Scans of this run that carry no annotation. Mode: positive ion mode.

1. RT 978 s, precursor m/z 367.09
s, over 33%: 59.062 | m, 8 to 33%: 309.042 / 60.057

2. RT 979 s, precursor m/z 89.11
s, over 33%: 72.082 | m, 8 to 33%: 72.045 / 70.066

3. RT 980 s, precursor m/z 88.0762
s, over 33%: 88.077 | m, 8 to 33%: 72.082 / 70.066 | w, up to 8%: 72.045 / 71.070

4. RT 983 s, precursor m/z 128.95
s, over 33%: 87.067 / 62.983 | m, 8 to 33%: 70.041 | w, up to 8%: 112.076 / 83.086 / 69.071

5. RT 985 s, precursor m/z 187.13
s, over 33%: 104.993 | m, 8 to 33%: 187.127 / 88.022 | w, up to 8%: 128.954

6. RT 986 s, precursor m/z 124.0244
s, over 33%: 119.020 | m, 8 to 33%: 101.009 | w, up to 8%: 120.020 / 111.021

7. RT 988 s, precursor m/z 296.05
s, over 33%: 250.989 / 240.083 / 184.020 | m, 8 to 33%: 269.036 / 128.954 / 88.076 | w, up to 8%: 208.934 / 184.833 / 121.869

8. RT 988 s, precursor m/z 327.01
s, over 33%: 174.993 / 98.985 | m, 8 to 33%: 251.001 | w, up to 8%: 327.009

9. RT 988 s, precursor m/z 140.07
s, over 33%: 140.069 / 134.997 / 116.987 / 98.976 | m, 8 to 33%: 112.088 / 85.077 / 74.097 / 56.966 | w, up to 8%: 98.072 / 71.953

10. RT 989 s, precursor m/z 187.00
s, over 33%: 104.993 | m, 8 to 33%: 88.022 | w, up to 8%: 181.029 / 163.019

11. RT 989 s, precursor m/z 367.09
s, over 33%: 59.062 | m, 8 to 33%: 309.042 / 60.057

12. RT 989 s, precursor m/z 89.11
s, over 33%: 72.082 | m, 8 to 33%: 72.045 / 70.066

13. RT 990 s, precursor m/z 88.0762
s, over 33%: 88.077 | m, 8 to 33%: 72.082 / 70.066 | w, up to 8%: 72.045

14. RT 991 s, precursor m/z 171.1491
s, over 33%: 171.150 / 89.072 | m, 8 to 33%: 72.045 | w, up to 8%: 83.087

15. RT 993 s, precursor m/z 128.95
s, over 33%: 87.067 / 62.983 | w, up to 8%: 112.076 / 88.077 / 83.086 / 71.050 / 70.041 / 69.071 / 55.055

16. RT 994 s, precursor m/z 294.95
s, over 33%: 294.953 | m, 8 to 33%: 184.020 / 128.954 | w, up to 8%: 284.283 / 269.035 / 250.988 / 240.083 / 103.084 / 66.890

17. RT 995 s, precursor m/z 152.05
s, over 33%: 152.048 | m, 8 to 33%: 59.074 / 58.066 | w, up to 8%: 108.859 / 89.061 / 59.050

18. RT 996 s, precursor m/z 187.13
s, over 33%: 187.127 / 104.993 | m, 8 to 33%: 88.022 | w, up to 8%: 128.954 / 83.086

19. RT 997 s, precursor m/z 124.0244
s, over 33%: 119.020 | m, 8 to 33%: 120.020 / 101.009 | w, up to 8%: 111.021 / 100.025

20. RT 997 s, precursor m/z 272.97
s, over 33%: 272.971 | m, 8 to 33%: 128.954 | w, up to 8%: 245.961 / 207.162 / 179.942 / 144.189 / 127.130 / 80.079 / 67.927 / 66.056

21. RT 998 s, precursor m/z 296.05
s, over 33%: 250.989 / 240.083 / 184.020 | m, 8 to 33%: 269.035 / 88.077 | w, up to 8%: 128.954 / 85.030 / 60.953

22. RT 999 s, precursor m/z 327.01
s, over 33%: 174.993 / 98.985 | m, 8 to 33%: 251.001 | w, up to 8%: 327.011

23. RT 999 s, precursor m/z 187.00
s, over 33%: 104.993 | m, 8 to 33%: 88.022 | w, up to 8%: 181.029 / 163.019 / 128.954 / 83.086

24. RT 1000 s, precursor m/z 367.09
s, over 33%: 59.061 | m, 8 to 33%: 309.042 / 60.057

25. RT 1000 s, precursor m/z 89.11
s, over 33%: 72.082 | m, 8 to 33%: 72.045 / 70.066 | w, up to 8%: 73.085

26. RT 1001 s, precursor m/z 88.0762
s, over 33%: 88.077 | m, 8 to 33%: 72.082 / 70.066 | w, up to 8%: 72.045

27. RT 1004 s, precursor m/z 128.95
s, over 33%: 87.067 / 62.983 | m, 8 to 33%: 83.086 | w, up to 8%: 116.084 / 112.076 / 88.076 / 86.097 / 70.041 / 69.071 / 55.055

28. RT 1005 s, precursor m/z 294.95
s, over 33%: 294.953 | m, 8 to 33%: 250.989 / 240.082 / 184.020 | w, up to 8%: 269.037 / 252.185 / 203.093 / 128.954 / 111.021 / 76.081

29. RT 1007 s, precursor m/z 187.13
s, over 33%: 187.127 / 104.993 / 88.022 | w, up to 8%: 181.029 / 128.954 / 83.086

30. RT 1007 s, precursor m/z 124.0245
s, over 33%: 119.020 | m, 8 to 33%: 120.020 / 101.009 | w, up to 8%: 111.021 / 100.025

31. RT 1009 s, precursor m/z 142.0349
s, over 33%: 142.035 / 119.020 / 112.088 | m, 8 to 33%: 137.030 / 120.020 / 101.009 / 98.072 / 85.077 | w, up to 8%: 124.025 / 58.066

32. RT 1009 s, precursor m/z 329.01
s, over 33%: 174.993 / 98.985 | m, 8 to 33%: 252.998 / 247.005 / 176.990 / 104.993 | w, up to 8%: 329.005 / 251.000

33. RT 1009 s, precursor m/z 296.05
s, over 33%: 250.989 / 240.082 / 184.020 | m, 8 to 33%: 269.035 / 128.954 / 88.077 | w, up to 8%: 249.973 / 223.978 / 206.788 / 183.094

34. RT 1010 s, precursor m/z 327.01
s, over 33%: 174.993 / 98.985 | m, 8 to 33%: 251.001 | w, up to 8%: 327.009

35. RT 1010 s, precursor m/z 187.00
s, over 33%: 104.993 / 88.022 | m, 8 to 33%: 163.019 | w, up to 8%: 181.029 / 128.954 / 83.086

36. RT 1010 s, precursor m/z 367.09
s, over 33%: 59.061 | m, 8 to 33%: 309.042 / 60.057

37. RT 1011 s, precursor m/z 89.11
s, over 33%: 72.082 | m, 8 to 33%: 72.045 / 70.066

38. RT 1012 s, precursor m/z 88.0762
s, over 33%: 88.077 | m, 8 to 33%: 72.082 / 70.066 | w, up to 8%: 72.045

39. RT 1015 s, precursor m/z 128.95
s, over 33%: 87.067 / 62.983 | m, 8 to 33%: 83.086 / 70.041 / 69.071 / 55.055 | w, up to 8%: 112.076

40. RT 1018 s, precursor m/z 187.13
s, over 33%: 187.127 / 104.993 / 88.022 | w, up to 8%: 181.028 / 163.019 / 128.954 / 83.086

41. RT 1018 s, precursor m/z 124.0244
s, over 33%: 119.020 | m, 8 to 33%: 120.020 / 101.009 | w, up to 8%: 111.021 / 100.025

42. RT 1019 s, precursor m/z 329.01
s, over 33%: 174.993 / 98.985 | m, 8 to 33%: 252.998 / 247.005 / 176.990 / 104.993 | w, up to 8%: 329.007 / 251.001

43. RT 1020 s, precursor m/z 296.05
s, over 33%: 250.989 / 240.082 / 184.020 | m, 8 to 33%: 269.036 / 88.077 | w, up to 8%: 291.985 / 286.896 / 212.872 / 128.954 / 74.097

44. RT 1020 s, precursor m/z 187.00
s, over 33%: 104.993 / 88.022 | m, 8 to 33%: 181.029 / 163.019 | w, up to 8%: 128.954 / 83.086

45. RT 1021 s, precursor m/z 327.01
s, over 33%: 174.993 / 98.985 | m, 8 to 33%: 251.001 | w, up to 8%: 327.009

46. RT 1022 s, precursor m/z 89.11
s, over 33%: 72.082 | m, 8 to 33%: 72.045 / 70.066 | w, up to 8%: 73.085

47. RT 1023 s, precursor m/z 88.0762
s, over 33%: 88.077 | m, 8 to 33%: 72.082 / 70.066 | w, up to 8%: 72.045

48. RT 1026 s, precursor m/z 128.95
s, over 33%: 87.067 | m, 8 to 33%: 70.041 / 69.071 / 62.983 | w, up to 8%: 111.056 / 86.061 / 83.086 / 55.055

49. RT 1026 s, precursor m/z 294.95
s, over 33%: 294.953 | m, 8 to 33%: 269.036 / 250.988 / 240.083 / 184.020 | w, up to 8%: 203.093 / 157.050 / 128.954 / 59.010 / 57.010

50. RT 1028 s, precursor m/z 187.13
s, over 33%: 187.127 / 104.993 / 88.022 | w, up to 8%: 181.030 / 163.019 / 142.069 / 128.954 / 83.087

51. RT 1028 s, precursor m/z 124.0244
s, over 33%: 119.020 | m, 8 to 33%: 120.020 / 101.009 | w, up to 8%: 111.021 / 100.025

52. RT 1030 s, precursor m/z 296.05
s, over 33%: 269.035 / 250.989 / 240.083 / 184.020 | m, 8 to 33%: 88.077 | w, up to 8%: 241.988 / 232.015 / 148.889 / 91.125

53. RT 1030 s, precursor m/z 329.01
s, over 33%: 174.993 / 98.985 | m, 8 to 33%: 252.998 / 247.005 / 176.990 / 104.993 | w, up to 8%: 251.001 / 128.954

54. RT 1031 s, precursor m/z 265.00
s, over 33%: 241.988 / 223.978 | m, 8 to 33%: 256.004 / 242.941 / 164.921 | w, up to 8%: 261.031 / 219.021

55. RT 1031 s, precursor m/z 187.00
s, over 33%: 104.993 / 88.022 | m, 8 to 33%: 181.029 / 163.019 / 83.087 | w, up to 8%: 142.069 / 105.049

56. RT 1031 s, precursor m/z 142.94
s, over 33%: 119.020 | m, 8 to 33%: 142.939 / 137.030 / 121.017 / 120.020 / 101.009 | w, up to 8%: 138.990 / 138.031 / 124.026

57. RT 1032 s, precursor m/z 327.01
s, over 33%: 174.993 / 98.985 | m, 8 to 33%: 251.001 | w, up to 8%: 327.009

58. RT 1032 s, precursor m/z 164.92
s, over 33%: 142.035 | m, 8 to 33%: 160.046 / 137.030 / 124.025 / 119.020 | w, up to 8%: 143.037 / 101.009

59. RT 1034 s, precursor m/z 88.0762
s, over 33%: 88.077 | m, 8 to 33%: 72.082 / 70.066 | w, up to 8%: 72.045

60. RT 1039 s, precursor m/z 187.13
s, over 33%: 187.127 / 104.993 / 88.022 | m, 8 to 33%: 181.029 / 83.086 | w, up to 8%: 163.019 / 142.069 / 105.049

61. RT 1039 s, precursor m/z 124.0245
s, over 33%: 119.020 | m, 8 to 33%: 120.020 / 101.009 | w, up to 8%: 111.022

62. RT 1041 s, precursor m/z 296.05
s, over 33%: 269.035 / 250.988 / 240.082 / 184.020 | m, 8 to 33%: 88.077 | w, up to 8%: 241.990 / 212.869

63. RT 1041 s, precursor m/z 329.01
s, over 33%: 98.985 | m, 8 to 33%: 252.998 / 247.004 / 176.990 / 174.993 / 104.993 | w, up to 8%: 329.007 / 251.001

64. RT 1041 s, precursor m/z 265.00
s, over 33%: 241.988 / 223.978 | m, 8 to 33%: 256.004 / 242.940 / 164.921 | w, up to 8%: 261.032 / 219.021

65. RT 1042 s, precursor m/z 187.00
s, over 33%: 104.993 / 88.022 | m, 8 to 33%: 181.029 / 163.019 / 83.086 | w, up to 8%: 142.069 / 128.954 / 105.049

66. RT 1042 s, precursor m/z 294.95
s, over 33%: 294.953 | m, 8 to 33%: 269.036 / 250.989 / 240.082 / 184.020 | w, up to 8%: 203.092 / 157.050 / 88.077 / 74.914

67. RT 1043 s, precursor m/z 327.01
s, over 33%: 174.993 / 98.985 | m, 8 to 33%: 251.001 | w, up to 8%: 327.008

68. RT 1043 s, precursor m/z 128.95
s, over 33%: 87.067 | m, 8 to 33%: 69.071 / 62.983 | w, up to 8%: 112.077 / 111.081 / 83.086 / 70.041 / 55.055

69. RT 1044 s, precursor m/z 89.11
s, over 33%: 72.082 | m, 8 to 33%: 72.045 / 70.066

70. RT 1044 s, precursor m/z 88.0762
s, over 33%: 88.077 | m, 8 to 33%: 72.082 / 70.066 | w, up to 8%: 72.045

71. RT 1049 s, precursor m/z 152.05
s, over 33%: 152.048 | m, 8 to 33%: 59.074 / 58.066 | w, up to 8%: 111.067 / 89.061 / 76.974 / 63.895 / 59.050 / 53.919 / 51.049

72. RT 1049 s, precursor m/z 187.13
s, over 33%: 187.127 / 104.993 / 88.022 | m, 8 to 33%: 163.019 / 128.954 / 83.087 | w, up to 8%: 181.029 / 105.049

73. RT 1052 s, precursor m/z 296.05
s, over 33%: 269.036 / 250.989 / 240.083 / 184.020 | w, up to 8%: 259.217 / 192.003 / 154.812 / 128.954 / 88.077

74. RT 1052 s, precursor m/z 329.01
s, over 33%: 174.993 / 98.985 | m, 8 to 33%: 252.998 / 247.004 / 176.990 / 104.993 | w, up to 8%: 329.008 / 251.000

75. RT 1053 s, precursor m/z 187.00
s, over 33%: 104.993 / 88.022 | m, 8 to 33%: 181.029 / 163.019 / 128.954 / 83.087 | w, up to 8%: 142.069

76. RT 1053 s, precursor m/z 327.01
s, over 33%: 174.993 / 98.985 | m, 8 to 33%: 251.001 | w, up to 8%: 327.008

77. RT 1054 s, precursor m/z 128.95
s, over 33%: 87.067 | m, 8 to 33%: 62.983 | w, up to 8%: 112.077 / 83.086 / 70.041 / 55.055

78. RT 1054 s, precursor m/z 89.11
s, over 33%: 72.082 | m, 8 to 33%: 72.045 / 70.066 | w, up to 8%: 73.085

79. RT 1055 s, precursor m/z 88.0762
s, over 33%: 88.077 | m, 8 to 33%: 72.082 / 70.066 | w, up to 8%: 72.045

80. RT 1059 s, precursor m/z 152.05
s, over 33%: 152.048 | m, 8 to 33%: 59.074 / 58.066 | w, up to 8%: 148.142 / 134.061 / 89.061 / 70.892 / 59.050 / 51.985

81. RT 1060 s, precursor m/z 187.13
s, over 33%: 187.127 / 104.993 / 88.022 | m, 8 to 33%: 181.029 / 163.019 / 128.954 / 83.086 | w, up to 8%: 142.069

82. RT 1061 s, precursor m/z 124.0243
s, over 33%: 119.020 | m, 8 to 33%: 120.020 / 101.009 | w, up to 8%: 111.021 / 100.025

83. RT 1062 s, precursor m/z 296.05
s, over 33%: 269.035 / 250.988 / 240.082 / 184.020 | m, 8 to 33%: 88.077 | w, up to 8%: 264.720 / 244.745 / 241.989 / 223.978 / 128.954

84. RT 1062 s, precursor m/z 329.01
s, over 33%: 174.993 / 98.985 | m, 8 to 33%: 252.997 / 247.004 / 176.990 / 104.993 | w, up to 8%: 329.006 / 251.001

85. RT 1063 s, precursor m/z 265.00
s, over 33%: 256.004 / 241.988 / 223.978 | m, 8 to 33%: 261.032 | w, up to 8%: 242.941 / 219.021 / 164.921

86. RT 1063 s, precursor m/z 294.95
s, over 33%: 294.953 | m, 8 to 33%: 269.036 / 250.989 / 240.082 | w, up to 8%: 256.992 / 245.931 / 203.091 / 184.020 / 157.050 / 128.954

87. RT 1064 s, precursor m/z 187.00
s, over 33%: 104.993 / 88.022 | m, 8 to 33%: 181.029 / 163.019 / 128.954 / 83.086 | w, up to 8%: 105.049

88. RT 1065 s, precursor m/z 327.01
s, over 33%: 251.001 / 174.993 / 98.985 | w, up to 8%: 327.009

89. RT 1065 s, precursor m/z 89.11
s, over 33%: 72.082 | m, 8 to 33%: 72.045 / 70.066

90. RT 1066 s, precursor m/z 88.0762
s, over 33%: 88.077 | m, 8 to 33%: 72.082 / 70.066 | w, up to 8%: 72.045

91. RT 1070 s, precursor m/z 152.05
s, over 33%: 152.048 | m, 8 to 33%: 59.074 / 58.066 | w, up to 8%: 91.980 / 89.060 / 88.106 / 64.924 / 59.050

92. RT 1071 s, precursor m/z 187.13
s, over 33%: 187.127 / 104.993 / 88.022 | m, 8 to 33%: 163.019 / 128.954 | w, up to 8%: 181.029 / 142.069 / 83.087

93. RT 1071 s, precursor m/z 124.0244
s, over 33%: 119.019 | m, 8 to 33%: 120.020 / 101.009 | w, up to 8%: 111.021 / 100.025

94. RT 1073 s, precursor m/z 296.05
s, over 33%: 269.036 / 250.989 / 240.082 / 184.020 | m, 8 to 33%: 88.077 | w, up to 8%: 289.338 / 241.989 / 223.979

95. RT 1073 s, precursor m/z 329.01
s, over 33%: 174.993 / 98.985 | m, 8 to 33%: 252.998 / 251.001 / 247.004 / 176.990 / 104.993 | w, up to 8%: 128.954

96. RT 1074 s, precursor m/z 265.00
s, over 33%: 241.988 / 223.977 | m, 8 to 33%: 256.004 / 219.020 | w, up to 8%: 261.031

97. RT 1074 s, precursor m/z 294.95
s, over 33%: 294.953 | m, 8 to 33%: 269.036 / 250.988 / 184.020 | w, up to 8%: 240.083 / 157.050 / 118.988 / 77.005 / 59.970

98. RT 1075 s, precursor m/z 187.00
s, over 33%: 104.993 / 88.022 | m, 8 to 33%: 181.029 / 163.018 / 128.954 / 83.086 | w, up to 8%: 142.069

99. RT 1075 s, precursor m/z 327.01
s, over 33%: 174.993 / 98.985 | m, 8 to 33%: 251.001 | w, up to 8%: 327.009

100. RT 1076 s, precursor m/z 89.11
s, over 33%: 72.082 | m, 8 to 33%: 72.045 / 70.066 | w, up to 8%: 73.085

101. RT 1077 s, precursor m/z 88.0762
s, over 33%: 88.077 | m, 8 to 33%: 72.082 / 70.066 | w, up to 8%: 72.045

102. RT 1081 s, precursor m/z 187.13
s, over 33%: 187.127 / 104.993 / 88.022 | m, 8 to 33%: 163.019 / 128.954 / 83.087 | w, up to 8%: 181.030 / 142.069

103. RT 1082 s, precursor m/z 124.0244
s, over 33%: 119.020 | m, 8 to 33%: 120.020 / 101.009 | w, up to 8%: 111.021 / 100.025

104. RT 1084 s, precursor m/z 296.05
s, over 33%: 269.036 / 250.989 / 240.082 / 184.020 | m, 8 to 33%: 88.077 | w, up to 8%: 238.746 / 128.954 / 108.892

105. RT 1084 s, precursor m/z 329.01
s, over 33%: 174.993 / 98.985 | m, 8 to 33%: 252.998 / 251.001 / 247.005 / 176.990 / 104.993 | w, up to 8%: 329.005

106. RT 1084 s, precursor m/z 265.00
s, over 33%: 241.988 / 223.978 | m, 8 to 33%: 256.004 / 219.021 | w, up to 8%: 261.032

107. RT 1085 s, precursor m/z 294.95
s, over 33%: 294.953 | m, 8 to 33%: 250.989 / 240.083 / 184.020 | w, up to 8%: 269.035 / 203.092 / 197.115 / 157.051 / 88.077

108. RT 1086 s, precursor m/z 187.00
s, over 33%: 104.993 / 88.022 | m, 8 to 33%: 181.029 / 163.019 / 128.954 / 83.086 | w, up to 8%: 142.069 / 105.049

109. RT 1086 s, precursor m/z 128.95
s, over 33%: 87.067 | m, 8 to 33%: 70.041 / 69.071 / 62.983 | w, up to 8%: 112.077 / 83.087 / 55.055

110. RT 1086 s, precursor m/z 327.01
s, over 33%: 174.993 / 98.985 | m, 8 to 33%: 251.001 | w, up to 8%: 327.008

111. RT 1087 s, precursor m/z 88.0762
s, over 33%: 88.077 | m, 8 to 33%: 72.082 / 70.066 | w, up to 8%: 72.045

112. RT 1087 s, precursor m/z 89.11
s, over 33%: 72.082 | m, 8 to 33%: 72.045 / 70.066 | w, up to 8%: 73.085

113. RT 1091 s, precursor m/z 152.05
s, over 33%: 152.048 | m, 8 to 33%: 59.074 / 58.066 | w, up to 8%: 93.071 / 89.060 / 88.106 / 76.042 / 67.081 / 59.050

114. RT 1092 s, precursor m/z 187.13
s, over 33%: 187.127 / 104.993 / 88.022 | m, 8 to 33%: 181.029 / 163.018 / 128.954 / 83.086 | w, up to 8%: 142.069

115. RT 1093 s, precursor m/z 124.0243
s, over 33%: 119.019 | m, 8 to 33%: 120.020 / 101.009 | w, up to 8%: 111.021 / 100.025

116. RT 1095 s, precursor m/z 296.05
s, over 33%: 269.035 / 250.988 / 240.082 / 184.020 | m, 8 to 33%: 88.077 | w, up to 8%: 267.003 / 223.977 / 162.798 / 128.954 / 124.858

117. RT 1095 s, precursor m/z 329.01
s, over 33%: 174.993 / 98.985 | m, 8 to 33%: 252.998 / 251.001 / 247.004 / 176.989 / 104.993 | w, up to 8%: 329.006

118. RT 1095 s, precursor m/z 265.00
s, over 33%: 256.004 / 241.988 / 223.977 | m, 8 to 33%: 261.032 | w, up to 8%: 219.020

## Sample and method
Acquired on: Q Exactive
Preparation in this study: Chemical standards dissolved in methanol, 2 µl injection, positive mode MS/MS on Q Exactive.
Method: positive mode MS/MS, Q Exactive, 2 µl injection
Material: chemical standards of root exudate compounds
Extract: methanol
Run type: standard
Project: Library of exudate compounds
Accession: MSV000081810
